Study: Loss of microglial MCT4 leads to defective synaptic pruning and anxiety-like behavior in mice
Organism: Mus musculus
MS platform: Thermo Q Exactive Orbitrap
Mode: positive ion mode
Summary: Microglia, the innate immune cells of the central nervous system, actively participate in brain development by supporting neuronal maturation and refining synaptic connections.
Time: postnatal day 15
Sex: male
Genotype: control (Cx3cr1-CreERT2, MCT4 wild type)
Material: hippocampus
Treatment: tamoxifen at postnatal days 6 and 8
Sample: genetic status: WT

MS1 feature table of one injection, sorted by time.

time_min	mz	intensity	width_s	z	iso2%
1.16	102.533	2.9e5	22	-	-
1.16	183.986	1.1e5	10	-	-
1.16	126.990	1.1e5	49	-	-
1.16	79.520	9.3e4	9	-	-
1.16	131.978	9.3e4	2	-	-
1.16	141.051	6.6e4	5	-	-
1.16	112.520	6.6e4	4	-	-
1.16	220.891	5.4e4	37	-	-
1.16	201.991	5.4e4	15	-	-
1.16	219.988	4.9e4	20	-	-
1.16	125.964	4.7e4	26	-	-
1.16	141.014	4.7e4	5	-	-
1.16	247.965	4.4e4	5	-	-
1.16	77.043	4.4e4	26	-	-
1.16	132.531	4.2e4	10	-	-
1.16	119.025	4.1e4	9	-	-
1.16	100.112	4.1e4	9	-	-
1.16	144.066	3.7e4	6	-	-
1.16	180.471	7.5e4	11	-	-
1.16	94.547	6.2e4	8	-	-
1.16	113.036	5.9e4	5	-	-
1.16	164.136	4.0e4	34	-	-
1.16	136.931	3.7e4	3	-	-
1.16	173.030	3.3e4	3	-	-
1.17	137.000	5.4e4	7	-	-
1.17	183.982	5.2e4	3	-	-
1.17	326.920	4.0e4	3	-	-
1.17	196.017	7.1e5	9	-	-
1.17	109.522	4.7e5	15	-	-
1.17	92.522	3.1e5	48	-	-
1.17	82.022	2.9e5	25	-	-
1.17	208.039	2.8e5	10	-	-
1.17	312.943	2.5e5	10	-	-
1.17	110.023	2.3e5	4	-	-
1.17	154.984	2.3e5	6	-	-
1.17	153.994	2.2e5	17	-	-
1.17	199.030	2.1e5	23	-	-
1.17	158.986	2.0e5	20	-	-
1.17	154.996	1.9e5	12	-	-
1.17	180.045	1.3e5	6	-	-
